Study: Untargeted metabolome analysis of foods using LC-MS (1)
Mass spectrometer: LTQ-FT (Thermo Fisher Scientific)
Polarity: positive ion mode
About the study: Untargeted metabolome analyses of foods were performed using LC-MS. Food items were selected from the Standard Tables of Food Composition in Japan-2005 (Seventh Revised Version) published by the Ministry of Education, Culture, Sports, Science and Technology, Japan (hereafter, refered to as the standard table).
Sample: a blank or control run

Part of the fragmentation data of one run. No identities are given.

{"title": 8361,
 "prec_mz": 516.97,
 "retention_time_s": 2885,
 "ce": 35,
 "peaks": {"176.96": 100,"378.54": 17,"384.11": 40,"388.95": 12,"417.12": 57,"466.31": 50,"493.88": 32,"504.36": 19}}

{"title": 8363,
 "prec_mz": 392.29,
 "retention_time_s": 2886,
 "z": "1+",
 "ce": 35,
 "peaks": {"148.73": 30,"150.01": 61,"158.60": 11,"167.03": 37,"167.98": 10,"260.41": 9,"261.16": 11,"261.89": 9,"270.83": 23,"279.85": 100,"286.83": 19,"325.10": 19,"362.38": 7,"371.19": 23,"374.31": 41,"375.25": 15}}

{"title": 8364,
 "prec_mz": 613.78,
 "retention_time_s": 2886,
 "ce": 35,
 "peaks": {"160.49": 19,"170.81": 100,"175.16": 15,"457.95": 22,"555.86": 10,"567.26": 52,"584.77": 37}}

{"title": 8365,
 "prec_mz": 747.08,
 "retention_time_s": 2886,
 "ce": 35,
 "peaks": {"461.45": 54,"680.16": 100,"729.55": 58,"747.41": 25}}

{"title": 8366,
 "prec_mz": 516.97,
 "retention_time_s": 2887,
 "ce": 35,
 "peaks": {"194.95": 45,"243.10": 99,"265.00": 26,"267.00": 18,"286.83": 27,"310.41": 23,"419.31": 100,"433.00": 28,"471.17": 40,"472.35": 65,"501.12": 17}}

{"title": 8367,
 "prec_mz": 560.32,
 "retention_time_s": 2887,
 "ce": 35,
 "peaks": {"346.59": 32,"360.14": 41,"427.36": 79,"484.03": 18,"486.59": 51,"487.85": 19,"513.99": 28,"542.46": 52,"550.32": 100,"560.40": 27}}

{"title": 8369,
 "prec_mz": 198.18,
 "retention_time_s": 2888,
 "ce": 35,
 "peaks": {"66.87": 18,"68.85": 14,"71.91": 17,"80.83": 45,"82.87": 80,"93.04": 27,"94.92": 40,"96.95": 100,"100.07": 40,"107.09": 34,"109.13": 12,"111.06": 53,"114.04": 47,"121.06": 99,"122.91": 24,"124.01": 13,"124.98": 15,"128.16": 35,"135.08": 11,"138.91": 46,"156.04": 21,"156.97": 24,"163.25": 12,"168.13": 23,"170.17": 16,"177.85": 11,"179.94": 49,"180.85": 13}}

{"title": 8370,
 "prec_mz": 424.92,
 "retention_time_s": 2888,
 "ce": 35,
 "peaks": {"155.08": 29,"169.22": 8,"213.01": 13,"228.04": 24,"232.15": 25,"251.33": 41,"255.30": 18,"278.01": 34,"281.16": 60,"282.19": 7,"305.63": 12,"319.08": 10,"322.95": 20,"353.17": 64,"361.22": 15,"370.68": 7,"393.32": 12,"406.25": 41,"407.28": 100}}

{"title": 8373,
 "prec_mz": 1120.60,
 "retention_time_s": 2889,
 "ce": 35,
 "peaks": {"1100.17": 100}}

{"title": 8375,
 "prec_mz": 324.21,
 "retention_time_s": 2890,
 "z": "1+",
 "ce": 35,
 "peaks": {"212.15": 4,"268.14": 100}}

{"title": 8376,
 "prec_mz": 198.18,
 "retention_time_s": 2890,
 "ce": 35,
 "peaks": {"71.06": 14,"71.78": 16,"80.84": 25,"82.98": 62,"83.90": 15,"84.95": 21,"85.98": 19,"92.95": 43,"95.03": 44,"96.92": 100,"98.91": 8,"100.00": 28,"106.99": 52,"111.06": 46,"112.75": 8,"114.26": 51,"121.11": 46,"125.03": 25,"128.06": 45,"139.21": 12,"154.02": 8,"156.32": 13,"157.00": 47,"163.33": 17,"170.31": 16,"180.09": 61,"185.77": 41,"198.09": 14}}

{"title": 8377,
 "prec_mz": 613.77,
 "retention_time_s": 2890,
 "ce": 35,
 "peaks": {"466.64": 24,"485.90": 24,"533.44": 87,"541.07": 66,"550.13": 13,"555.09": 58,"594.84": 47,"595.46": 32,"600.58": 100}}

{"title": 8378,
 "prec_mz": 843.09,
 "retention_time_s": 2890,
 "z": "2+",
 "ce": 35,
 "peaks": {"312.83": 13,"469.02": 38,"710.84": 21,"720.65": 77,"799.04": 50,"807.28": 17,"812.43": 50,"823.15": 59,"825.32": 23,"842.74": 55,"853.62": 100,"862.77": 16,"1043.17": 66,"1093.82": 46,"1403.95": 45,"1450.63": 7,"1513.62": 26,"1567.98": 18,"1571.02": 18,"1677.67": 23,"1681.64": 15}}

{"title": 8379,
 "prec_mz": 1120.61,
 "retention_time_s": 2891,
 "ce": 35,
 "peaks": {"722.61": 100}}

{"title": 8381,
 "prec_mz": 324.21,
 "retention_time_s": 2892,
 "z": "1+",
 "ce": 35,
 "peaks": {"212.22": 2,"268.14": 100}}

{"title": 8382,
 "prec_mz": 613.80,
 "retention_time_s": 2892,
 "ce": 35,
 "peaks": {"255.04": 32,"279.79": 64,"409.12": 100,"415.98": 11,"427.03": 29,"464.59": 18,"511.96": 28,"555.04": 59,"572.08": 25,"596.45": 20,"600.23": 30,"611.98": 37,"613.83": 28}}

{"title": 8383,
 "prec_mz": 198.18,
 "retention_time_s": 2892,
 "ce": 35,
 "peaks": {"66.85": 14,"69.05": 32,"72.03": 11,"78.90": 23,"80.90": 36,"82.88": 100,"85.84": 27,"92.95": 53,"95.07": 62,"95.95": 18,"97.02": 95,"99.98": 64,"107.04": 62,"108.59": 14,"110.93": 41,"114.00": 21,"120.95": 72,"125.16": 39,"127.97": 21,"135.07": 24,"138.83": 14,"156.09": 57,"156.88": 21,"162.01": 12,"177.41": 12,"180.14": 74,"181.19": 29,"186.44": 16}}

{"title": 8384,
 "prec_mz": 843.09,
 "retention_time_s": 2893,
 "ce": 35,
 "peaks": {"422.51": 25,"565.48": 100,"632.61": 35,"684.82": 47,"700.87": 85,"757.46": 60,"843.02": 63}}

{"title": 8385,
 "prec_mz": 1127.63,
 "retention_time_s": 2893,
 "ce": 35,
 "peaks": {"1116.87": 100}}

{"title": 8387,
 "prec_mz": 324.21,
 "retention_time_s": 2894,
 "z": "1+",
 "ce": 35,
 "peaks": {"212.10": 3,"268.24": 100}}

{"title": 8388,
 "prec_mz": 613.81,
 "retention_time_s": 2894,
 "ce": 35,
 "peaks": {"371.35": 25,"556.50": 100}}

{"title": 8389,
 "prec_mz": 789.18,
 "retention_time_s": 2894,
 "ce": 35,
 "peaks": {"593.20": 12,"733.50": 100,"771.64": 23,"779.80": 63}}

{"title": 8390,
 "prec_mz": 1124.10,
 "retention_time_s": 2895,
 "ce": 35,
 "peaks": {"880.40": 81,"1109.17": 100}}

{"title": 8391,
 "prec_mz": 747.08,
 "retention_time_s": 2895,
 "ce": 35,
 "peaks": {"571.10": 100,"587.75": 89}}

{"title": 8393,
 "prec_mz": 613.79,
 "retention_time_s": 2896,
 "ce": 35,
 "peaks": {"337.14": 71,"443.33": 19,"583.00": 100,"586.86": 57,"593.28": 32,"596.48": 64}}

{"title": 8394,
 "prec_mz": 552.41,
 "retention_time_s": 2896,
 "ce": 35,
 "peaks": {"299.02": 14,"491.40": 29,"534.07": 100}}

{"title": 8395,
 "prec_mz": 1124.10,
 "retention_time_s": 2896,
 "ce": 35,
 "peaks": {"714.35": 36,"771.64": 33,"893.33": 26,"918.78": 100,"1042.90": 20}}

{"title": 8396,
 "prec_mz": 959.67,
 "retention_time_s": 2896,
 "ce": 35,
 "peaks": {"835.78": 24,"841.91": 19,"936.88": 100,"959.58": 44}}

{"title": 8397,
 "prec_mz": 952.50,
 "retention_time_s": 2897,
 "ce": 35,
 "peaks": {"251.48": 100}}

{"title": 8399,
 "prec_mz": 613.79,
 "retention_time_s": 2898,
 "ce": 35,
 "peaks": {"243.86": 26,"595.48": 100}}

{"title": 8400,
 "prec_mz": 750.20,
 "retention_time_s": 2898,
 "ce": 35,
 "peaks": {"706.63": 69,"732.46": 100}}

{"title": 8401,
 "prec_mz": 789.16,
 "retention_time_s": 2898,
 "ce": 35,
 "peaks": {"224.97": 64,"742.74": 13,"770.79": 13,"780.92": 100}}

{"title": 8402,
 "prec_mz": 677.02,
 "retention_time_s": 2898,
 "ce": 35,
 "peaks": {"370.83": 100,"664.46": 69}}

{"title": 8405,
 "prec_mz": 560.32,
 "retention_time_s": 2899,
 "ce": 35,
 "peaks": {"484.18": 70,"524.39": 100,"551.89": 73}}

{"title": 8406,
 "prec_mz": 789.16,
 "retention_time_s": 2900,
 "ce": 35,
 "peaks": {"225.22": 100}}

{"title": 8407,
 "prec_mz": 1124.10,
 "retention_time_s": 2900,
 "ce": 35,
 "peaks": {"670.21": 42,"1024.01": 100,"1124.08": 66}}

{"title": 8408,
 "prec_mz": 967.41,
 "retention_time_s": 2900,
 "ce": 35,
 "peaks": {"874.86": 44,"967.33": 100}}

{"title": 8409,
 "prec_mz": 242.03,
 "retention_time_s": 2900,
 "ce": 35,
 "peaks": {"120.13": 7,"184.24": 5,"197.11": 12,"200.97": 100,"206.38": 4,"209.97": 10,"213.89": 6,"222.08": 2,"224.14": 25}}

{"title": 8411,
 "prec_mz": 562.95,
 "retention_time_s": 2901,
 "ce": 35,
 "peaks": {"521.91": 79,"562.77": 100}}

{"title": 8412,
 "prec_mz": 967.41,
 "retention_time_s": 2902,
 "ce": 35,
 "peaks": {"846.56": 100,"946.56": 36,"950.24": 57}}

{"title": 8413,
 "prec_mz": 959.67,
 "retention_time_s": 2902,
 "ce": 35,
 "peaks": {"315.05": 100,"510.86": 29,"956.73": 47,"959.50": 30}}

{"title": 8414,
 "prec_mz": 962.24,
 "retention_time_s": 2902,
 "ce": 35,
 "peaks": {"900.11": 22,"927.05": 25,"942.66": 100,"961.98": 57}}

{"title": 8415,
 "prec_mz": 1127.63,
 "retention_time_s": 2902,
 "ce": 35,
 "peaks": {"907.89": 100}}

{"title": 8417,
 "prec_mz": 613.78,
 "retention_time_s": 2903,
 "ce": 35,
 "peaks": {"177.40": 7,"309.08": 8,"340.24": 3,"378.85": 4,"501.88": 5,"547.08": 35,"567.37": 4,"595.68": 100,"596.45": 2}}

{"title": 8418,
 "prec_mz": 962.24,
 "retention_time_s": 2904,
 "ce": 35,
 "peaks": {"641.90": 14,"719.94": 21,"929.72": 100,"943.77": 40}}

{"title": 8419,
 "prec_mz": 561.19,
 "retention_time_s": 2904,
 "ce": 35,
 "peaks": {"453.80": 100,"514.76": 17,"543.51": 12,"552.33": 41}}

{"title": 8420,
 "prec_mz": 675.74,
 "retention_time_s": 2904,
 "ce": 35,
 "peaks": {"473.19": 28,"497.55": 33,"621.76": 79,"633.01": 61,"647.09": 36,"650.74": 34,"658.89": 82,"661.21": 100}}

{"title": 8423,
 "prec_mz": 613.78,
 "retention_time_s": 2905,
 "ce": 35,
 "peaks": {"466.05": 100,"567.32": 9,"584.34": 68,"586.96": 25,"596.28": 13,"614.13": 9}}

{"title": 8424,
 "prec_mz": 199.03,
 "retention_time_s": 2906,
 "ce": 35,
 "peaks": {"68.92": 9,"73.94": 5,"78.89": 9,"81.96": 5,"82.84": 21,"83.76": 10,"92.62": 20,"95.06": 6,"97.04": 3,"98.06": 5,"107.04": 10,"108.21": 6,"113.99": 10,"121.19": 6,"121.91": 3,"124.85": 6,"137.25": 15,"138.90": 3,"142.46": 3,"157.77": 100,"163.10": 9,"170.83": 18,"176.08": 11,"181.02": 50}}

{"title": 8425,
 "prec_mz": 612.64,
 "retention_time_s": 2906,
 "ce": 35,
 "peaks": {"253.08": 72,"265.01": 56,"290.38": 17,"341.39": 100,"581.80": 31,"594.96": 66,"595.61": 43}}

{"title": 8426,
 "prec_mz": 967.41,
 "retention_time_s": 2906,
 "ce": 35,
 "peaks": {"765.01": 100}}
